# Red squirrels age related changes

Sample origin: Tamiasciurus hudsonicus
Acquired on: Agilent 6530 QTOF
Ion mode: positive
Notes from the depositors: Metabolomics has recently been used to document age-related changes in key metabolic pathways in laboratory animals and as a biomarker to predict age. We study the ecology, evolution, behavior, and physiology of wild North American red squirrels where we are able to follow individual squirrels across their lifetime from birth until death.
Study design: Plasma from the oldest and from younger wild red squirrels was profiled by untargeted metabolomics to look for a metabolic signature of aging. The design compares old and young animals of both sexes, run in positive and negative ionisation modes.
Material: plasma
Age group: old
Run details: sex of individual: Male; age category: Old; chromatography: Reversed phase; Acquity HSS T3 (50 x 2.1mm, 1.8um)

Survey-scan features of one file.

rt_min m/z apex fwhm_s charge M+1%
0.51 110.009 3.1e5 3 1 16
0.51 151.036 1.4e5 3 1 19
0.52 146.166 9.7e4 4 - -
0.52 203.224 5.7e4 3 1 13
0.52 147.113 5.1e4 2 1 8
0.55 974.812 2.1e4 2 1 21
0.56 226.953 4.4e5 3 1 3
0.56 90.978 1.7e5 3 1 1
0.56 158.965 1.2e5 3 - -
0.56 430.915 1.0e5 3 1 7
0.56 362.928 8.5e4 3 1 6
0.56 702.865 5.9e4 2 1 11
0.56 498.903 5.9e4 3 1 10
0.56 566.890 5.4e4 3 1 11
0.56 770.851 5.1e4 2 1 12
0.56 838.839 4.9e4 2 1 15
0.56 242.926 4.6e4 3 1 4
0.56 634.877 4.5e4 3 1 10
0.56 906.825 2.9e4 2 - -
0.56 294.940 2.8e4 3 - -
0.57 216.923 1.2e5 3 - -
0.57 218.920 3.8e4 3 - -
0.57 352.897 2.3e4 2 - -
0.57 420.885 2.1e4 2 - -
0.60 206.894 2.8e4 3 - -
0.61 280.092 4.6e4 2 - -
0.63 205.045 8.3e4 2 1 8
0.63 260.989 5.2e4 2 1 7
0.63 176.081 3.1e4 3 - -
0.64 151.122 6.4e5 2 1 7
0.64 61.023 5.5e5 3 1 2
0.64 118.066 3.5e5 3 1 6
0.64 76.058 1.6e5 2 1 4
0.64 140.047 5.9e4 2 1 6
0.64 198.063 4.6e4 2 - -
0.65 257.125 9.5e4 2 - -
0.65 121.051 5.4e4 3 1 5
0.65 136.027 2.9e4 2 - -
0.75 236.995 2.6e4 5 - -
0.76 215.012 8.4e4 3 1 7
0.85 148.096 4.8e4 13 1 8
0.89 118.086 7.3e5 5 1 6
0.89 72.081 5.4e5 5 1 4
0.91 130.049 1.0e5 5 1 7
0.93 204.123 1.6e5 4 1 10
0.96 130.086 3.0e5 6 1 7
0.96 84.081 2.2e4 5 1 7
0.97 204.064 2.2e4 8 - -
0.99 150.059 6.2e5 5 1 6
0.99 133.033 9.7e4 5 1 7
0.99 104.054 5.5e4 5 1 6
1.02 159.016 8.1e4 3 1 6
1.04 146.119 7.0e4 6 1 11
1.04 318.120 2.3e4 12 1 17
1.05 215.018 4.7e4 5 1 8
1.11 137.047 2.7e5 11 1 7
1.11 404.177 8.4e4 12 1 23
1.11 123.057 3.9e4 7 1 9
1.19 139.052 2.0e4 11 - -
1.22 130.053 6.6e4 6 1 7
1.24 129.054 1.2e5 17 - -
1.29 160.097 5.1e4 9 1 10
1.29 153.040 4.6e4 7 1 19
1.34 182.079 1.2e6 6 1 10
1.34 165.053 2.0e5 6 1 10
1.34 136.074 9.2e4 6 - -
1.53 132.102 3.1e6 13 1 7
1.53 86.097 1.4e6 15 1 6
1.54 559.151 6.8e4 19 1 25
1.54 291.070 4.7e4 22 1 13
1.54 154.084 2.9e4 11 1 10
1.64 445.184 5.9e4 15 1 25
1.66 218.139 6.4e4 6 1 11
1.72 131.075 1.3e5 6 - -
1.81 160.076 4.0e4 7 1 12
1.81 177.102 2.6e4 9 - -
1.82 268.105 8.1e4 9 - -
1.84 153.066 1.2e5 14 1 10
1.87 137.046 7.9e5 6 1 7
1.87 269.089 3.2e5 6 1 12
1.87 537.170 1.3e5 4 1 26
1.87 284.099 2.1e4 6 1 15
1.88 559.151 4.7e4 7 1 25
1.92 162.059 2.7e5 8 1 8
2.05 212.091 2.1e4 6 1 13
2.14 169.047 3.2e4 6 - -
2.23 209.092 3.9e5 9 1 11
2.23 192.066 1.0e5 9 1 13
2.30 322.123 1.9e4 6 1 20
2.33 173.078 4.5e4 10 - -
2.58 166.052 3.1e6 8 1 10
2.58 120.048 6.7e5 8 1 9
2.58 188.034 3.9e4 8 1 11
2.58 146.083 3.8e4 8 1 9
2.58 149.026 2.9e4 8 - -
2.85 232.154 2.2e4 10 1 15
2.90 247.025 2.4e4 5 1 9
3.16 382.180 5.1e4 5 1 22
3.38 220.118 8.1e4 8 1 10
3.38 242.100 4.5e4 8 1 11
3.61 169.047 9.3e4 7 1 7
3.62 129.055 3.4e4 8 - -
3.62 111.044 2.3e4 8 1 8
3.68 205.097 2.1e6 7 1 14
3.68 188.071 9.4e5 7 - -
3.68 189.069 5.7e5 7 1 11
3.68 207.219 7.3e4 5 - -
3.68 409.187 5.5e4 6 1 28
3.68 227.079 5.0e4 7 1 16
3.84 139.073 2.9e4 5 1 9
3.84 215.097 2.5e4 4 1 16
3.90 157.084 2.6e4 5 1 10
3.95 220.120 2.6e5 5 1 12
4.10 309.059 2.7e4 6 1 13
4.15 244.155 2.7e4 6 1 16
4.20 247.144 5.2e4 6 1 16
4.49 147.057 2.8e4 5 1 13
4.59 227.176 4.7e4 4 1 13
4.59 114.092 2.5e5 5 1 10
4.59 136.073 1.7e5 6 1 7
4.59 249.158 3.4e4 5 1 15
4.67 246.171 2.1e4 5 1 13
4.72 261.145 2.3e4 7 1 13
4.91 226.107 2.0e4 5 1 13
4.93 202.048 1.5e5 6 1 10
4.93 180.066 1.5e5 6 1 11
4.93 105.034 4.4e4 6 1 8
4.94 261.131 3.7e4 6 1 14
5.35 263.118 4.6e4 4 1 14
5.36 125.986 3.0e4 100 - -
5.47 121.051 1.3e6 6 1 7
5.47 139.061 1.2e6 6 1 8
5.77 194.084 7.0e4 6 1 11
5.77 216.066 5.3e4 5 1 13
5.78 76.042 1.9e4 6 - -
6.13 305.158 5.1e4 5 1 15
6.44 233.093 5.3e4 6 1 16
6.44 255.075 2.1e4 5 1 14
6.60 251.104 1.5e5 5 1 14
6.60 273.086 2.0e4 5 1 18
6.60 233.093 1.9e4 6 - -
6.79 197.116 9.8e4 5 1 11
7.15 349.185 8.8e4 4 1 15
7.15 327.202 2.6e4 4 1 17
7.15 344.229 2.5e4 4 1 16
7.34 196.095 2.0e4 5 1 13
7.91 227.090 3.5e4 5 1 9
8.06 393.211 1.1e5 4 1 17
8.06 388.255 3.7e4 4 1 18
8.06 371.228 3.0e4 4 1 21
8.46 197.079 3.6e4 5 1 11
8.59 176.071 3.3e4 5 1 15
8.66 329.140 6.3e5 5 1 19
8.66 715.275 4.1e5 4 1 41
8.66 283.134 3.2e5 5 1 19
8.66 311.129 2.7e5 5 1 21
8.66 369.132 2.0e5 6 1 20
8.66 285.149 1.6e5 5 1 19
8.66 364.177 1.0e5 6 1 21
8.66 267.139 9.8e4 6 1 20
8.66 343.155 5.0e4 5 1 21
8.66 712.264 4.3e4 4 2 89
8.66 239.144 3.9e4 5 1 21
8.66 265.123 2.3e4 5 1 22
8.66 539.193 1.9e4 6 2 69
8.70 182.566 2.0e4 9 1 6
8.86 437.237 1.0e5 4 1 20
8.86 432.281 4.1e4 4 1 22
8.86 415.255 2.9e4 4 1 20
9.08 331.155 6.6e4 5 1 21
9.08 303.160 4.6e4 5 1 20
9.08 371.147 3.1e4 4 1 22
9.08 366.192 2.1e4 4 1 23
9.58 481.263 8.6e4 4 1 23
9.58 476.307 3.5e4 4 1 23
9.58 459.280 2.6e4 4 1 23
10.22 525.290 6.3e4 4 1 24
10.22 520.334 2.7e4 4 1 26
10.22 503.308 2.0e4 4 1 24
10.24 185.115 3.9e4 5 1 9
10.28 197.079 2.7e4 5 1 10
10.80 569.316 3.6e4 4 1 26
10.96 211.095 1.9e5 5 1 10
10.96 171.102 6.9e4 5 1 11
11.14 223.095 2.6e4 8 - -
12.87 215.105 3.3e4 5 1 15
13.72 133.065 2.1e4 6 1 12
13.92 225.111 2.0e4 5 1 12
14.04 363.218 7.4e4 5 1 23
14.04 385.200 2.9e4 6 1 27
14.83 213.147 2.8e4 7 - -
14.84 192.139 3.4e4 5 1 15
15.43 158.154 2.8e4 6 1 12
15.71 179.107 5.3e4 6 1 11
15.93 277.142 2.4e4 5 1 16
16.00 266.174 4.0e4 5 1 17
16.00 244.192 3.5e4 5 1 16
16.00 226.181 2.4e4 5 1 17
16.30 228.197 3.0e4 6 1 16
16.31 282.205 2.8e4 6 1 17
